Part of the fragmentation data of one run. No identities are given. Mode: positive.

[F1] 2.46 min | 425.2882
mz;Intensity
211.1448;100
215.1420;64
169.1343;60
197.1294;53
183.1513;42
185.1646;14
310.2068;9
86.0981;8
98.0618;7
171.1496;7
198.1342;7
328.2296;7
312.1974;7
124.0758;7
126.0860;6
216.1434;6
155.1092;6
212.1531;5
307.0151;5
289.0132;5
333.9822;5
153.1441;5

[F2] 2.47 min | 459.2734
mz;Intensity
263.1416;100
229.1544;75
360.1920;65
169.1338;34
205.1014;24
157.0967;22
197.1263;20
264.1364;17
166.0820;12
147.0921;10
173.1291;10
243.1421;10
128.1051;9
230.1195;9
273.1562;9
361.1833;9
207.0977;9
104.0545;9
199.1044;8
70.0727;8
191.0833;8
362.1903;8

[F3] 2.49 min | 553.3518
mz;Intensity
229.1561;100
212.1049;30
325.1884;19
211.1444;19
309.1485;18
440.2500;18
183.1495;13
343.1984;11
184.1112;10
230.1581;10
195.0768;7
326.1784;6
267.1363;6
167.0822;5
239.1427;5
308.1609;4
70.0665;4
213.1077;4
86.0982;3
310.1507;3
125.0722;3
307.1763;3

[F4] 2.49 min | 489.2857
mz;Intensity
233.1293;100
261.1234;85
183.1495;75
211.1456;73
279.1315;35
136.0766;34
245.1301;20
263.1431;17
70.0651;16
374.2010;15
116.0725;10
234.1283;10
376.1868;9
262.1231;9
212.1515;8
229.1498;8
120.0816;8
217.1363;8
137.0820;7
98.0624;6
377.1788;6
184.1532;5

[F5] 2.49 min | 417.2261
mz;Intensity
155.0826;100
127.0862;27
120.0830;18
217.1376;12
245.1345;10
70.0647;8
263.1367;7
244.1713;6
274.1562;5
116.0729;5
121.0838;4
360.0765;4
296.8677;4
156.0963;4
284.1302;4
227.0867;4
168.1171;4
251.1078;4
272.1846;4
72.0860;3
104.0480;3
264.1406;3

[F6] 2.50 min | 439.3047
mz;Intensity
229.1543;100
326.2096;61
183.1490;60
211.1449;48
327.2062;11
98.0590;8
230.1544;8
126.0574;8
116.0751;6
86.0984;5
195.1136;5
184.1547;5
70.0687;5
212.1439;4
324.2286;4
213.1286;3
328.2065;3
194.1352;3
108.0848;3
123.1192;3
348.6541;3
186.1550;3

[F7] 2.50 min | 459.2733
mz;Intensity
263.1409;100
360.1927;53
169.1360;47
264.1450;14
197.1272;11
361.1985;10
200.1414;6
245.1207;5
265.1464;5
348.1855;5
195.1126;4
98.0580;4
229.1658;3
372.7037;3
253.1218;3
126.0530;3
141.1394;3
262.0934;3
86.0953;3
118.0867;3
440.1328;3
252.1087;3

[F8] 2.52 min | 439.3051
mz;Intensity
229.1562;100
326.2087;64
183.1507;41
211.1458;24
327.2107;10
230.1566;9
86.0978;8
70.0665;8
98.0603;6
126.0552;5
195.1138;3
184.1496;3
167.1245;3

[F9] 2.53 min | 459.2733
mz;Intensity
263.1424;100
360.1913;88
169.1367;36
197.1298;34
361.1923;15
70.0656;14
264.1461;12
348.1935;8
166.0844;8
195.1109;8
229.1524;7
98.0579;5
198.1355;5
72.0819;5
217.1412;5
152.1045;4
273.9467;4
205.1081;4
126.0746;4
170.1423;4
243.1419;3
253.1317;3

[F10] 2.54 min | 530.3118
mz;Intensity
229.1536;100
127.0871;27
155.0839;26
183.1526;20
217.1378;17
245.1292;15
218.1371;12
315.1289;12
230.1488;11
284.1106;9
70.0709;8
383.2319;7
270.1433;7
397.1866;7
129.1025;7
128.0762;6
262.1242;6
130.0675;6
203.0721;6
269.1780;6
399.6802;6
510.2520;6

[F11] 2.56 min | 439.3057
mz;Intensity
229.1562;100
326.2087;60
183.1501;35
211.1452;26
327.2122;9
70.0662;9
230.1588;8
98.0616;4
86.0975;4
195.1126;3
126.0544;3
212.1454;3
184.1541;2
167.1434;2

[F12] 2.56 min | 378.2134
mz;Intensity
229.1556;100
212.1045;74
167.0831;61
86.0987;50
175.0751;33
309.1501;25
157.0598;24
213.1106;23
70.0642;22
201.1231;21
240.1397;21
195.0775;19
87.0576;18
184.1109;18
203.0656;15
235.1439;15
298.1382;15
211.0981;14
230.1577;13
282.1087;13
197.0678;12
147.0765;12

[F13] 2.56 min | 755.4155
mz;Intensity
229.1563;100
212.1046;62
440.2494;60
441.2520;14
230.1592;13
316.1530;13
184.1095;10
213.1063;9
527.2465;8
413.2075;7
423.2260;7
343.1956;7
309.1485;6
203.0662;6
195.0779;5
86.0965;4
482.2223;3
377.2235;3
510.2117;2
326.1704;2
325.1936;2
553.3322;2

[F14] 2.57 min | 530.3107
mz;Intensity
229.1555;100
245.1262;22
127.0887;20
155.0837;14
230.1585;12
286.1797;8
217.1268;6
166.0885;6
227.1112;5
120.0870;5
102.0908;5
195.0864;5
167.0773;4
302.1438;4
376.2252;4
512.2985;4
310.1363;4
337.2281;4
251.0671;4
383.2294;4
384.2393;4
393.2077;4

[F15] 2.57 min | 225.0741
mz;Intensity
179.0595;100
207.0580;48
197.0663;23
180.0661;20
181.0656;12
153.0535;8
208.0569;8
152.0573;8
198.0802;5
170.0605;5
199.0322;5
120.0548;4
129.0518;4
153.1755;4
209.0651;4
171.0522;3

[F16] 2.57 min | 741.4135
mz;Intensity
230.1143;100
512.2827;78
337.2250;60
484.2883;53
245.1274;52
217.1323;50
155.0801;45
365.2142;41
513.2855;37
302.1492;27
183.1491;26
127.0896;25
440.2478;19
211.1464;17
358.2159;16
338.2321;16
229.1669;15
284.1388;15
188.1517;15
184.1514;14
485.2948;14
723.3628;13

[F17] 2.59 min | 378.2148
mz;Intensity
167.0825;100
229.1574;97
70.0665;64
212.1030;61
86.0962;43
309.1486;43
175.0710;35
195.0795;34
157.0591;33
203.0686;31
201.1239;27
153.0650;21
230.1608;21
184.1107;20
120.0847;18
185.1127;17
115.0518;16
129.1025;14
158.0573;14
267.1342;14
264.1389;13
213.1061;13

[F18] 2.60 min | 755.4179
mz;Intensity
229.1569;100
212.1039;60
440.2507;59
441.2542;11
184.1118;9
316.1494;9
230.1595;8
167.0837;8
413.2032;7
213.1077;6
527.2495;6
203.0667;6
326.1747;5
343.1995;5
423.2267;5
309.1534;5
482.2234;4
86.0978;3
354.1645;3
325.1958;3
300.1247;3
499.2565;3

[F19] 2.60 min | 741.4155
mz;Intensity
230.1170;100
512.2888;64
337.2234;58
484.2941;55
365.2213;49
183.1500;34
217.1314;29
252.1317;28
155.0825;26
302.1459;24
485.2941;21
513.2968;18
245.1316;18
440.2536;15
594.3400;15
240.1699;14
399.2050;13
366.2289;12
514.2761;12
497.2701;11
218.1473;10
231.1161;10

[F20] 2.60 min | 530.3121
mz;Intensity
229.1554;100
155.0831;22
245.1284;21
120.0842;15
127.0893;14
217.1346;12
286.1760;11
284.1397;7
244.1298;6
302.1497;5
383.2274;5
371.2158;5
384.2334;5
269.1537;5
246.1529;4
423.1429;4
252.1388;4
393.2165;4
505.6978;4
169.1018;4
329.1652;4
270.1586;4

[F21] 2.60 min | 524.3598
mz;Intensity
197.1299;100
169.1331;95
185.1668;40
213.1620;33
310.2111;29
229.1555;19
326.2113;16
312.1916;16
70.0656;10
215.1386;10
230.1124;10
211.1467;9
116.0772;8
199.1401;8
136.0742;7
198.1474;7
100.0815;7
280.1316;6
87.0976;6
170.1427;6
126.0765;5
186.1672;5

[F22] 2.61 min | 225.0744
mz;Intensity
179.0604;100
207.0579;29
180.0642;26
197.0692;21
152.0519;15
171.0603;10
130.0457;9
146.0578;7
153.0414;6
154.0444;6
196.0847;5
209.0650;5
172.0738;5
208.0559;5
210.1170;5
129.0446;5
150.0987;4
181.0887;4
145.0505;4
67.9741;4
128.0473;4
222.1192;4

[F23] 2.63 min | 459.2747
mz;Intensity
263.1426;100
360.1946;65
70.0665;26
169.1320;21
361.1937;19
197.1286;18
195.1158;13
264.1477;12
126.0555;7
251.1358;6
213.1268;6
72.0791;6
166.0820;5
362.1907;5
364.2195;5
218.8920;5
318.1951;4
265.1438;4
250.0988;4
217.1386;3
346.2234;3
99.0641;3

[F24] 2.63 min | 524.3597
mz;Intensity
197.1291;100
169.1340;85
213.1601;29
116.0716;22
185.1656;20
310.2193;19
312.1917;19
215.1404;14
170.1381;12
229.1544;10
211.1461;10
326.2185;9
198.1295;7
70.0647;6
183.1496;6
512.7175;6
193.1152;5
212.1441;5
245.1340;5
86.0954;5
267.1117;5
140.1416;5

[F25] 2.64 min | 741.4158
mz;Intensity
230.1158;100
512.2910;91
365.2214;80
337.2337;68
217.1317;49
399.2079;43
244.1296;35
484.2825;34
211.1476;30
594.3262;30
183.1494;27
302.1539;27
252.1359;25
155.0838;25
513.2950;18
188.1466;18
245.1297;16
213.0842;16
338.2215;16
129.0665;15
165.0680;15
228.1309;15

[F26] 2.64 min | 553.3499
mz;Intensity
326.2083;100
229.1545;67
200.1391;24
327.2143;18
247.1140;13
70.0666;11
230.1589;11
344.1807;10
86.0969;10
201.1241;8
195.1133;8
244.1371;8
302.0962;7
98.0580;6
217.1257;6
183.1431;6
126.0574;5
510.2237;5
212.1413;5
203.1359;5
422.1869;5
282.0448;5

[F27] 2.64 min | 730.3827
mz;Intensity
244.1648;100
340.1339;18
226.1569;15
245.1689;14
147.1121;12
217.1356;12
488.2826;10
487.2047;8
167.0881;7
391.2357;4
183.1509;4
459.1967;4
218.1417;3
227.1474;3
263.1398;3
243.0855;3
257.1026;3
209.1298;2
129.1020;2
489.2770;2
70.0683;2
579.2766;2

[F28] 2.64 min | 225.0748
mz;Intensity
179.0609;100
207.0571;46
180.0653;27
225.0722;22
152.0486;17
208.0624;9
197.0711;8
154.0367;8
170.0577;7
195.0955;6
156.0685;6
128.0403;5
153.0425;5
129.0520;5
178.0276;5
182.0815;4

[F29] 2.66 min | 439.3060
mz;Intensity
183.1510;100
211.1466;98
229.1555;27
116.0727;16
326.2099;13
212.1480;11
184.1538;8
86.0970;8
70.0667;6
324.2316;4
126.0601;4
230.1587;3
98.0617;3
327.2186;2
167.1518;2

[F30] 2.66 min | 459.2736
mz;Intensity
263.1407;100
360.1943;68
169.1359;43
197.1308;24
361.1938;23
98.0587;16
264.1437;15
318.2156;11
70.0673;8
362.1990;7
364.2162;6
167.1188;5
211.1425;5
214.1278;5
271.1915;5
126.0537;5
195.1135;5
138.0519;4
187.1479;4
312.1607;4
383.1996;4
356.1567;4

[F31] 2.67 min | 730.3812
mz;Intensity
244.1684;100
217.1337;23
245.1701;15
226.1542;13
340.1336;13
488.2878;12
129.1028;7
459.2111;6
147.1110;5
167.0839;5
489.2865;5
243.0799;5
391.2399;4
70.0664;4
341.1365;4
218.1416;3
487.2001;3
130.0861;3
392.2297;3
227.1575;3

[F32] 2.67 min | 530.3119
mz;Intensity
229.1563;100
155.0831;28
383.2296;17
127.0903;15
286.1775;15
217.1340;15
245.1312;12
230.1604;9
120.0827;6
384.2345;6
70.0673;5
287.1822;4
218.1416;4
302.1543;3
417.2078;3
227.1157;3
337.2294;3
126.0627;3
393.2146;3
183.1553;2
269.1503;2
156.0833;2

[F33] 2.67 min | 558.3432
mz;Intensity
360.1941;100
263.1406;84
361.1931;20
264.1419;18
70.0672;12
229.1559;7
126.0595;6
171.1599;5
230.1664;5
344.1872;5
195.1143;5
362.2125;5
265.1542;4
327.2229;4
185.0935;3
245.1143;3
213.1275;3
326.2122;3
183.1638;3
140.0286;3
198.1165;3
166.0854;3

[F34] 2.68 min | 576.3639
mz;Intensity
251.1491;100
223.1591;84
211.1436;60
229.1569;50
183.1529;40
326.2122;26
461.2901;24
110.0723;21
184.1517;14
212.1505;12
178.1367;11
138.0669;10
213.1682;9
366.7477;9
428.2201;8
523.7310;8
187.0869;8
280.1642;8
439.2972;8
244.1672;7
399.1842;7
252.1535;7

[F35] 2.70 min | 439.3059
mz;Intensity
211.1460;100
183.1505;89
229.1559;31
326.2096;17
184.1527;15
116.0730;13
212.1493;10
70.0668;10
86.0968;8
98.0606;6
324.2289;6
230.1597;6
255.1766;4
126.0560;3
327.2158;3
195.1119;3

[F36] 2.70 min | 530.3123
mz;Intensity
229.1553;100
286.1766;22
383.2282;21
155.0806;13
127.0885;13
217.1361;13
245.1352;8
230.1596;7
120.0813;6
252.1362;4
226.1175;4
384.2314;4
270.1467;4
393.2094;3
284.1384;3
240.1695;3
302.1579;3
337.2288;3
183.1521;2
443.2306;2
274.1533;2

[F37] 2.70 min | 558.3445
mz;Intensity
360.1931;100
263.1397;98
361.1942;23
264.1448;14
171.1506;7
195.1089;3
72.0805;2
230.1609;2
166.0854;2
70.0698;2
169.1370;2
197.1283;2

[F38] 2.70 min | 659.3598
mz;Intensity
344.1818;100
227.1033;21
169.0984;20
199.1073;18
345.1842;14
229.1190;13
316.1660;12
141.1037;10
491.2494;10
228.1065;7
217.1358;7
298.1534;6
245.1251;6
120.0836;5
247.1295;5
413.2177;4
326.1722;4
492.2516;4
374.1684;3
346.1897;3
288.1693;3
98.0579;2

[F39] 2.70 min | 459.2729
mz;Intensity
263.1423;100
360.1881;46
169.1356;23
264.1423;21
197.1288;18
70.0656;17
361.1992;14
126.0554;12
228.1059;9
213.1306;8
306.2201;8
171.1387;8
200.0858;7
364.2157;7
176.0091;7
244.0971;7
245.0740;7
141.1014;6
132.1109;6
110.0786;6
345.6730;6
131.0435;6

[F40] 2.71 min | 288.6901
mz;Intensity
223.1566;100
110.0721;97
178.1357;67
116.0728;18
206.1319;17
251.1541;13
111.0784;11
83.0591;11
233.1392;11
224.1635;10
112.0837;9
263.1469;8
164.0817;8
95.0631;7
183.1495;7
161.1010;7
70.0708;6
101.0211;6
176.1106;6
234.1232;6
93.0430;5
123.1191;5

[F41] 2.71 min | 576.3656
mz;Intensity
223.1588;100
251.1524;78
211.1490;59
183.1524;58
178.1392;48
110.0750;40
229.1520;29
326.2055;27
224.1584;18
116.0767;14
461.2827;12
72.0805;10
138.0667;9
215.1360;9
234.1257;8
324.2231;8
252.1608;8
217.1413;7
337.1581;7
144.0850;7
302.1598;6
337.0410;6

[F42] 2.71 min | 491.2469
mz;Intensity
245.1322;100
376.1647;87
217.1355;64
263.1430;31
104.0565;30
229.1027;26
201.1053;26
358.1599;23
116.0737;20
120.0815;18
181.0933;18
218.1401;17
328.1652;15
246.1328;13
377.1674;13
451.0036;11
360.1886;11
153.0685;10
227.1154;10
125.0788;10
70.0656;9
198.1252;9

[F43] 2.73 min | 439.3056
mz;Intensity
211.1449;100
183.1502;90
229.1544;30
70.0657;16
326.2083;15
116.0736;13
212.1504;11
184.1558;11
86.0979;9
98.0601;7
324.2349;6
327.2200;4
230.1598;4
255.1641;4
226.1110;3
197.1702;2
307.1130;2

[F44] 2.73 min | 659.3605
mz;Intensity
344.1841;100
227.1036;38
169.0985;24
345.1858;14
199.1076;13
229.1211;12
141.1028;12
491.2497;12
316.1678;10
245.1259;9
217.1339;8
247.1299;7
298.1589;7
120.0828;5
346.1879;5
326.1712;5
200.1121;4
492.2576;4
70.0650;3
542.2642;3
588.3047;3
170.1025;3

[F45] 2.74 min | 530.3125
mz;Intensity
229.1564;100
155.0822;26
383.2305;23
127.0878;13
217.1336;12
286.1763;11
230.1585;10
120.0817;10
245.1302;9
70.0656;8
183.1518;6
240.1694;4
268.1646;4
377.2208;3
393.2148;3
302.1523;3
385.2262;3
270.1477;3
284.1398;3
252.1363;3
274.1541;3
201.1362;3

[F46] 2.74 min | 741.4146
mz;Intensity
230.1150;100
512.2851;51
484.2885;39
337.2246;33
155.0823;32
183.1468;31
485.2973;23
365.2177;20
217.1366;18
513.2879;18
245.1321;15
302.1494;14
213.0888;13
240.1747;13
594.3272;13
268.1671;13
399.2018;12
370.2097;11
486.2987;10
120.0758;10
254.1164;10
725.3793;10

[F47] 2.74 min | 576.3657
mz;Intensity
211.1463;100
251.1523;92
183.1478;92
223.1574;79
326.2103;38
229.1585;30
178.1356;19
234.1295;17
110.0705;16
327.2045;15
86.0953;11
184.1581;11
206.1248;11
212.1486;10
217.1319;8
70.0709;7
110.1487;7
185.1301;7
252.1490;7
282.1410;7
213.1148;6
345.1872;6

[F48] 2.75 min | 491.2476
mz;Intensity
376.1745;100
245.1286;77
217.1346;74
120.0833;66
201.1065;60
263.1415;45
229.1091;40
104.0545;30
181.0964;20
233.1294;16
360.1917;15
377.1685;15
230.0951;15
218.1380;11
212.0941;11
358.1671;11
246.1295;10
361.1855;10
134.0742;10
334.1801;10
70.0656;10
328.1614;9

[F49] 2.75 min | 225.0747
mz;Intensity
179.0616;100
207.0554;58
180.0658;20
208.0603;11
171.0553;10
152.0479;10
130.0403;8
170.0605;6
178.0274;4
153.0473;4
159.0687;4
181.0679;4
197.0780;4
189.0621;4
120.0479;4
125.0432;3
209.0559;3
205.1484;2

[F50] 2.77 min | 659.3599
mz;Intensity
344.1825;100
227.1050;27
169.0992;24
199.1081;21
141.1037;19
345.1839;15
247.1312;13
491.2444;12
245.1246;11
229.1180;9
316.1633;9
326.1733;8
120.0802;8
217.1311;7
346.1831;6
413.2299;5
298.1614;5
374.1811;4
70.0638;4
588.3024;4
170.1022;4
560.2593;4

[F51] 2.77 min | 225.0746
mz;Intensity
179.0618;100
207.0579;26
197.0717;21
180.0666;9
152.0539;6
170.0650;6
198.0746;6
153.0404;5
116.9743;3
173.0621;3
181.0714;3
185.0783;3
209.0470;3
151.0454;3
208.0717;3
178.0313;3
169.0855;2
140.0511;2
182.0902;2

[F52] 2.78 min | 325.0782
mz;Intensity
190.0357;100
172.0436;67
146.0279;52
191.0335;28
197.0771;18
107.0603;14
173.0512;13
127.1188;13
120.0481;13
180.0472;13
147.0380;11
192.0486;11
205.1852;11
162.0435;10
181.0939;10
194.0554;9
97.0131;9
219.0661;8
222.0056;8
272.2091;8
306.1870;8
144.0469;8

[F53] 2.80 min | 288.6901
mz;Intensity
110.0714;100
223.1575;93
178.1342;55
116.0701;16
251.1514;13
70.0645;11
86.0988;10
252.1525;10
155.0906;9
206.1265;9
95.0610;8
179.1397;8
224.1552;8
159.0688;7
221.1483;6
172.0823;5
183.1526;5
111.0806;5
234.1330;4
120.0131;4
220.1479;4
193.1020;4

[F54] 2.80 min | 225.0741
mz;Intensity
179.0627;100
207.0585;64
152.0512;22
180.0631;19
197.0737;15
153.0457;13
208.0509;10
171.0609;5
199.1044;5
151.0374;5
209.0710;4
174.8526;4
130.0385;4
128.0546;4
178.9642;3
146.0580;3
181.0759;3
125.0361;3
170.0648;3
155.0509;3
198.0804;2

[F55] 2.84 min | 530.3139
mz;Intensity
229.1572;100
155.0821;31
127.0886;18
230.1589;8
284.1396;8
120.0816;7
383.2273;7
286.1779;6
70.0665;5
217.1323;5
183.1518;4
245.1315;4
274.1588;3
302.1503;3
376.2203;2

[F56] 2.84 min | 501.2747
mz;Intensity
230.1135;100
337.2296;29
233.1288;27
213.0882;24
261.1222;24
183.1500;23
155.0833;23
136.0740;17
229.0975;14
365.2149;14
231.1120;14
70.0674;12
301.1929;11
252.1366;11
408.1872;11
240.1666;11
476.2454;10
245.1269;9
217.1306;8
399.2078;8
269.1649;8
302.1894;7

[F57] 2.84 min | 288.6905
mz;Intensity
110.0727;100
223.1562;70
178.1338;52
116.0709;27
251.1531;15
189.1058;13
224.1552;11
93.0457;9
206.1299;9
70.0656;9
86.0992;7
111.0762;7
95.0640;7
117.0751;6
138.0666;6
248.1468;6
102.0966;5
159.0927;5
192.1684;5
270.1828;5
179.1296;5
96.0798;5

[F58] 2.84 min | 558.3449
mz;Intensity
263.1382;100
360.1932;96
361.1924;21
264.1413;12
171.1510;10
199.1416;6
217.1385;5
362.2005;5
213.1212;4
126.0573;4
167.1149;4
376.1691;4
195.1112;4
70.0688;4
136.9082;3
309.1365;3
378.1001;3
169.1350;3
154.0761;3
235.1678;3
265.1357;3
333.2368;3

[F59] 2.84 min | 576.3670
mz;Intensity
251.1521;100
211.1434;100
223.1579;76
183.1510;67
326.2056;42
110.0735;35
229.1553;35
178.1379;25
212.1482;21
224.1594;19
461.2935;15
179.1346;10
245.1237;9
433.2954;9
230.1540;8
383.2362;7
439.2834;7
206.1246;7
263.8607;7
324.2229;7
301.1549;6
395.2199;6

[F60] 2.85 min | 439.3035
mz;Intensity
229.1553;100
326.2093;76
211.1431;27
183.1454;25
136.0797;16
230.1552;14
86.0953;12
134.0667;12
126.0550;10
184.1514;10
226.1605;9
123.9692;9
314.1904;8
327.2090;8
340.2312;7
174.1284;7
255.1537;7
291.6847;7
313.3549;7
155.0825;7
165.1058;7
214.1180;7

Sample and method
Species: Pseudomonas aeruginosa
Instrument: microTOF LC
Sample: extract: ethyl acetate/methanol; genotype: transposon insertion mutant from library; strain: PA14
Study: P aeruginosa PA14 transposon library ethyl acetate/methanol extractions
